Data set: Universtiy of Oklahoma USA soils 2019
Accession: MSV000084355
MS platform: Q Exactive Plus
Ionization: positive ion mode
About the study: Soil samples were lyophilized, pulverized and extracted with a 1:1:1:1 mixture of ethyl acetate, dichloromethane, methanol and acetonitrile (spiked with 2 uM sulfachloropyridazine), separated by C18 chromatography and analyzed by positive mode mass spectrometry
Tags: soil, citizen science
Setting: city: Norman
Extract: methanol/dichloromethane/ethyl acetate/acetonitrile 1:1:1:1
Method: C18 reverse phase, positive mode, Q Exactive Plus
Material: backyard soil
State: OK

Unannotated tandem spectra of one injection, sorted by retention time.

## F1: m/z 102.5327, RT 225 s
56.9655,100.0%
79.0183,52.2%
88.0235,24.9%
70.0132,12.2%

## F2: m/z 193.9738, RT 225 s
135.0440,100.0%
58.0658,26.6%
107.0494,18.5%
170.9575,2.0%
152.9468,1.6%
176.0703,1.2%
59.0737,1.1%
170.9728,1.1%

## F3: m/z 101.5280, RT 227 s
56.9655,100.0%
79.0183,56.3%
70.0131,19.5%
88.0235,16.1%
61.0078,1.7%

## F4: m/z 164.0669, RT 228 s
100.0247,100.0%
141.0246,37.6%
118.0351,24.2%
82.0142,20.3%
123.0403,16.2%
140.9819,16.1%
140.0298,10.5%
84.9602,7.0%
56.9654,6.5%
117.9666,5.1%
164.0697,3.6%
139.9818,3.5%
141.0502,3.3%
116.9661,2.7%
91.0547,2.6%
118.0654,2.4%
80.9457,2.0%
58.0660,2.0%

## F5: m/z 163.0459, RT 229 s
140.0297,100.0%
139.9821,56.2%
163.0456,44.5%
116.9663,34.3%
80.9455,19.3%
84.9602,8.7%
122.0192,6.6%
138.0339,6.6%
98.9558,5.6%
76.9285,2.9%
105.0336,2.7%
102.9703,2.2%
56.9655,1.1%

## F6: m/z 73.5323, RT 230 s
56.0502,100.0%
57.0342,39.3%
70.8973,7.1%
70.8938,6.3%
57.0704,6.0%
58.0613,4.5%
54.1009,3.6%

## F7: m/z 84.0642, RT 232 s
56.0502,100.0%
67.0549,3.3%

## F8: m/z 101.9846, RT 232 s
56.9655,100.0%
79.0183,58.2%
88.0235,26.5%
70.0131,16.6%

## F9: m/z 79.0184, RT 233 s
79.0217,100.0%
63.9984,59.4%
61.0113,12.2%
56.9655,11.2%
71.8917,6.4%
66.8298,6.0%
77.0182,4.3%

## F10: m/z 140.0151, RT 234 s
74.0970,100.0%
56.9655,28.2%
116.9653,16.2%
114.0893,10.8%
116.9724,7.1%
57.9355,5.0%
80.9455,5.0%
111.9685,1.8%
98.9557,1.3%
114.0390,1.0%

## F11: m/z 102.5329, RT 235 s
56.9655,100.0%
79.0184,42.2%
88.0235,17.8%
70.0130,8.3%
91.0281,1.2%
97.0286,1.2%

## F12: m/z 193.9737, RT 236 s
135.0440,100.0%
58.0658,23.8%
107.0493,18.5%
176.0704,1.9%
152.9468,1.6%
170.9575,1.4%

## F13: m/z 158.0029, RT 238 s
125.0025,100.0%
97.0079,69.5%
106.9921,62.1%
78.9975,20.7%
148.0182,10.8%
130.0078,10.3%
120.0237,6.4%
56.9655,4.0%
158.0024,3.1%
60.9869,2.9%
112.0756,2.6%
112.1121,2.1%
70.0657,1.7%
74.0241,1.6%
102.0134,1.6%
115.0466,1.5%

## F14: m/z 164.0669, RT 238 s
100.0245,100.0%
141.0246,42.6%
118.0350,28.1%
82.0143,16.3%
123.0404,13.6%
140.9816,13.5%
140.0294,6.9%
164.0702,6.0%
120.1023,4.8%
81.9455,3.3%
117.9662,3.1%
141.0500,3.1%
56.9655,2.9%
139.9821,2.6%
139.0289,2.2%
105.0703,2.1%
84.9602,2.1%
102.0915,2.1%

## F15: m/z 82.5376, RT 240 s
71.0296,100.0%
56.9655,97.9%
55.0549,32.6%
80.0501,19.6%

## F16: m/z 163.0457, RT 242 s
140.0297,100.0%
163.0456,56.8%
139.9820,52.7%
116.9663,31.6%
80.9455,18.0%
84.9601,7.5%
138.0340,7.0%
122.0192,6.8%
98.9559,6.3%
105.0337,3.5%
56.9655,2.6%
76.9284,1.3%

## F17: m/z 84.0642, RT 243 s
56.0502,100.0%
67.0548,3.2%
69.0579,2.2%
55.0548,2.1%

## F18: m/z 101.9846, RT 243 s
56.9655,100.0%
79.0183,52.7%
88.0235,23.3%
70.0131,14.7%

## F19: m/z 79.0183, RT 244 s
79.0217,100.0%
63.9983,53.8%
61.0112,29.2%
56.9655,8.3%
71.8934,6.8%
63.4338,5.8%
60.6863,5.4%

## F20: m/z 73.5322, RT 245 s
56.0502,100.0%
57.0342,45.1%
71.1642,11.0%
71.1607,7.3%
57.0704,6.3%
55.0549,5.4%
63.3770,4.6%

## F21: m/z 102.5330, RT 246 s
56.9655,100.0%
79.0183,41.7%
88.0235,18.2%
70.0131,13.5%
61.0078,1.1%

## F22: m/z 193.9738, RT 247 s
135.0440,100.0%
58.0658,25.1%
107.0493,17.6%
152.9467,1.6%
170.9575,1.3%
176.0705,1.3%
56.9655,1.2%

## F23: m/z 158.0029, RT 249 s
125.0025,100.0%
97.0079,71.4%
106.9921,62.4%
78.9975,22.0%
148.0183,12.2%
130.0079,10.0%
120.0236,5.6%
56.9654,4.8%
112.0759,3.2%
158.0029,3.2%
112.1122,3.0%
60.9871,2.2%
115.0467,2.0%
70.0658,1.9%
86.0967,1.6%
113.0597,1.0%

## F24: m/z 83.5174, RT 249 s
56.0501,100.0%
52.0693,19.3%
75.9316,14.8%

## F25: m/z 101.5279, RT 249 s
56.9655,100.0%
79.0183,56.5%
70.0131,20.5%
88.0235,16.1%
61.0078,1.7%

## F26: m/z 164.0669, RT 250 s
100.0246,100.0%
141.0247,36.7%
118.0349,21.0%
82.0141,14.8%
123.0400,13.7%
140.9821,10.0%
140.0298,5.4%
164.0700,4.8%
120.1019,3.0%
136.0753,2.8%
117.9661,2.4%
81.9454,2.4%
118.0651,2.4%
84.9600,2.3%
102.0918,2.3%
141.0503,2.0%
116.9661,1.9%
139.9816,1.7%

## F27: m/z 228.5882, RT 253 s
208.0748,100.0%
180.0618,34.9%
135.0804,33.2%
171.0563,24.1%
56.9655,23.7%
217.0803,16.1%
107.0496,12.2%
193.0701,11.1%
184.0642,10.3%
131.0014,9.2%
152.0491,8.4%
199.0696,6.8%
112.9911,6.4%
174.0613,6.2%
225.0430,5.3%
165.0569,5.2%
161.0535,4.3%
161.0960,2.6%

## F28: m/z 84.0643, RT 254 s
56.0501,100.0%
67.0547,3.2%

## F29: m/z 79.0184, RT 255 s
79.0217,100.0%
63.9984,50.1%
61.0114,11.5%
71.8934,5.9%
71.8897,5.3%
55.8076,5.1%
58.4047,4.9%
63.6737,4.7%
68.3107,4.3%
74.3534,4.3%

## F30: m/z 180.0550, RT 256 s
56.9655,100.0%
97.9916,26.5%
174.9847,21.7%
116.0020,15.1%
139.0179,3.0%
156.9741,2.9%
54.0346,2.4%
84.9600,1.8%
134.0122,1.7%

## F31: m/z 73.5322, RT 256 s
56.0501,100.0%
57.0342,47.5%
71.7321,9.6%
57.0704,8.5%

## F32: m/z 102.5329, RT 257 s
56.9655,100.0%
79.0183,46.5%
88.0235,21.7%
70.0130,16.6%
58.9615,1.4%
97.0289,1.2%
59.0069,1.1%

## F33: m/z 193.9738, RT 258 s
135.0439,100.0%
58.0658,25.0%
107.0493,18.5%
170.9574,1.9%
176.0702,1.4%
56.9655,1.4%
152.9469,1.2%

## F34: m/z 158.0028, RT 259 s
125.0025,100.0%
97.0079,64.3%
106.9921,56.0%
78.9975,19.6%
148.0183,11.0%
130.0079,10.8%
120.0236,6.2%
56.9653,3.5%
112.1120,3.1%
158.0030,3.0%
112.0756,3.0%
60.9872,2.4%
86.0970,1.8%
70.0657,1.8%
115.0465,1.1%
56.0501,1.0%

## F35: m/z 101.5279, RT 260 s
56.9654,100.0%
79.0183,55.0%
70.0131,20.3%
88.0235,15.4%
61.0078,1.7%
59.0610,1.2%
97.9915,1.1%

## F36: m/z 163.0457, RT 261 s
140.0296,100.0%
163.0457,54.4%
139.9820,36.4%
116.9662,21.1%
80.9455,9.2%
138.0341,8.1%
122.0190,8.0%
84.9601,6.6%
105.0335,4.0%
98.9558,3.7%
76.9284,2.7%
117.0699,2.1%
145.0647,2.0%
56.9653,1.2%

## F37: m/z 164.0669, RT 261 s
100.0246,100.0%
141.0248,33.0%
118.0351,19.8%
123.0403,15.9%
82.0143,14.9%
140.9821,9.1%
140.0293,5.8%
141.0507,4.6%
164.0695,2.5%
136.0756,2.3%
117.9663,2.3%
84.9601,2.1%
118.0651,2.1%
56.9655,2.1%
102.0917,1.7%
129.0309,1.7%
120.1016,1.6%
139.0290,1.6%

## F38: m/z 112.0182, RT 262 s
77.0133,100.0%
89.0023,66.2%
56.9655,54.5%
98.0078,49.0%
68.0079,46.7%
86.0185,26.7%
61.0403,19.0%
84.0810,6.9%
88.0042,5.9%
100.0292,5.6%
112.0182,5.3%
94.0649,5.0%

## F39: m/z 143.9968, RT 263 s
84.9601,100.0%
102.9706,16.2%
98.0605,14.2%
125.9861,6.2%
120.9810,5.2%
70.0658,4.7%
56.9655,4.6%
98.0968,4.3%
143.9969,1.6%
84.0450,1.6%
116.0019,1.3%
71.9523,1.1%

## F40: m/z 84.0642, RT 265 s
56.0502,100.0%
67.0548,2.7%
57.0704,2.3%

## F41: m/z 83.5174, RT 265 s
56.0502,100.0%
54.1559,19.2%
72.8622,19.0%
59.4581,17.5%
59.5054,15.8%

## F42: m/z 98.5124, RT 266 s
56.9655,100.0%
70.0658,2.0%

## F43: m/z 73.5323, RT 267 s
56.0502,100.0%
57.0343,41.8%
71.0560,19.5%
57.0706,7.1%
63.9566,5.3%

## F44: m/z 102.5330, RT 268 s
56.9655,100.0%
79.0183,38.4%
88.0235,19.7%
70.0132,11.3%

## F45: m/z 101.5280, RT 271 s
56.9654,100.0%
79.0183,55.6%
70.0131,19.6%
88.0235,15.7%
61.0078,1.4%
59.0610,1.4%
97.9915,1.2%

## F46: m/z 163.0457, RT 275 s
140.0297,100.0%
163.0456,52.6%
139.9820,38.3%
116.9663,17.8%
80.9454,9.6%
138.0338,7.2%
84.9600,7.1%
122.0190,7.0%
105.0335,6.0%
56.9655,2.2%
98.9557,1.7%
76.9283,1.2%

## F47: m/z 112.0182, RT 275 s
77.0133,100.0%
89.0023,83.3%
56.9655,51.8%
98.0074,43.9%
68.0081,39.3%
86.0185,35.3%
61.0402,11.1%
79.0185,6.2%
95.9950,5.1%
75.9274,4.7%

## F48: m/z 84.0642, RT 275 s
56.0502,100.0%
67.0548,3.4%

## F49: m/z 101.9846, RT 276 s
56.9655,100.0%
79.0183,53.1%
88.0235,23.1%
70.0131,15.2%

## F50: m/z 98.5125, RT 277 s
56.9655,100.0%
70.0658,2.6%

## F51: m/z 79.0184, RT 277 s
79.0217,100.0%
63.9984,60.5%
61.0114,10.4%
72.4613,9.3%
53.3138,6.2%
64.8085,6.1%
65.8359,5.8%
54.8448,5.6%

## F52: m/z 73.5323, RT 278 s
56.0502,100.0%
57.0341,38.4%
71.4487,9.5%
57.0706,5.5%
56.5029,4.9%
67.3325,4.7%
54.2056,4.6%
55.9336,4.2%
65.5321,4.0%

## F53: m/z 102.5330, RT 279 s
56.9655,100.0%
79.0184,46.8%
88.0235,26.6%
70.0131,10.6%
70.9515,2.1%
97.0287,1.2%
58.9615,1.0%

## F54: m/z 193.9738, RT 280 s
135.0439,100.0%
58.0658,27.8%
107.0493,18.2%
152.9466,2.1%
170.9577,1.8%
59.0736,1.5%
176.0707,1.4%
56.9655,1.3%

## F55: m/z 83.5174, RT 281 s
56.0502,100.0%
71.1864,23.2%
71.1898,19.8%
77.4127,17.4%
55.7873,15.5%
61.3163,13.3%

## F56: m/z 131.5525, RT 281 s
122.0193,100.0%
86.0968,71.7%
99.0035,50.3%
97.0078,11.1%
78.9975,5.0%
104.0088,4.2%
69.0704,3.9%
80.9930,3.6%
60.9871,2.5%
120.0235,1.4%

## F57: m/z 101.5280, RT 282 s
56.9654,100.0%
79.0183,53.7%
70.0131,18.9%
88.0235,15.4%
61.0078,1.7%
59.0610,1.3%
97.9916,1.2%

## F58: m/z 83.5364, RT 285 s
56.0501,100.0%
54.0649,16.0%
60.6280,15.6%
53.7710,13.4%
63.7943,12.6%

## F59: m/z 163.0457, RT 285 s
140.0296,100.0%
163.0456,57.9%
139.9820,31.9%
116.9662,16.2%
80.9455,9.3%
84.9601,9.0%
138.0339,7.5%
122.0191,7.2%
105.0336,4.5%
98.9558,3.8%
70.9690,2.5%
56.9653,1.5%
76.9284,1.3%

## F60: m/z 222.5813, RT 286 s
176.9803,100.0%
199.9963,76.1%
194.9909,12.4%
181.9856,8.1%
56.9655,6.6%
158.9695,6.0%
202.0384,5.2%
174.9845,4.3%
188.0229,4.2%
103.0069,3.8%
54.0345,2.8%
184.0280,2.6%
121.0173,1.8%
163.0175,1.8%
170.0122,1.4%
140.0014,1.1%
125.9860,1.0%

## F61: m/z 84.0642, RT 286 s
56.0501,100.0%

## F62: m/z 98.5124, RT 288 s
56.9655,100.0%
70.0656,2.5%

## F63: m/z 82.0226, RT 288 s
56.9655,100.0%
79.0184,4.2%

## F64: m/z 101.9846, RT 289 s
56.9655,100.0%
79.0183,52.1%
88.0235,24.8%
70.0130,14.3%

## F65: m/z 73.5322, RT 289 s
56.0501,100.0%
57.0342,31.6%
57.0707,5.7%
60.1873,4.9%

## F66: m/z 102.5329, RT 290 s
56.9654,100.0%
79.0183,39.7%
88.0235,19.5%
70.0131,13.6%
91.0280,1.5%
68.0118,1.3%
75.8845,1.0%

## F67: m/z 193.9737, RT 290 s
135.0440,100.0%
58.0658,24.3%
107.0493,17.8%
152.9473,2.3%
170.9576,2.0%
176.0705,1.9%
149.0594,1.6%
56.9654,1.2%
59.0736,1.2%

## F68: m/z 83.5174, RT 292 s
56.0502,100.0%
70.0358,56.7%
70.0399,28.8%

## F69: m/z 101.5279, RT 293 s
56.9654,100.0%
79.0183,54.3%
70.0131,18.8%
88.0235,15.3%
59.0610,1.9%
61.0078,1.6%
97.9915,1.2%

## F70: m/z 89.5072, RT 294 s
72.0813,100.0%
61.0291,15.2%
72.0449,8.3%
70.0658,7.9%

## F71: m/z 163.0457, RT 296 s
140.0297,100.0%
163.0457,59.5%
139.9820,27.5%
116.9663,12.6%
80.9456,8.7%
138.0340,8.7%
122.0192,7.2%
84.9600,6.4%
105.0337,3.8%
76.9283,2.4%
98.9560,1.3%
56.9653,1.2%
97.0079,1.1%

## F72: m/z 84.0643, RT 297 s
56.0502,100.0%
67.0549,8.1%
70.8944,4.4%

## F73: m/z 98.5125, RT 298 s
56.9655,100.0%
70.0657,3.4%

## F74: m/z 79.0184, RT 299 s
79.0217,100.0%
63.9983,42.5%
61.0113,24.5%
57.4291,5.1%
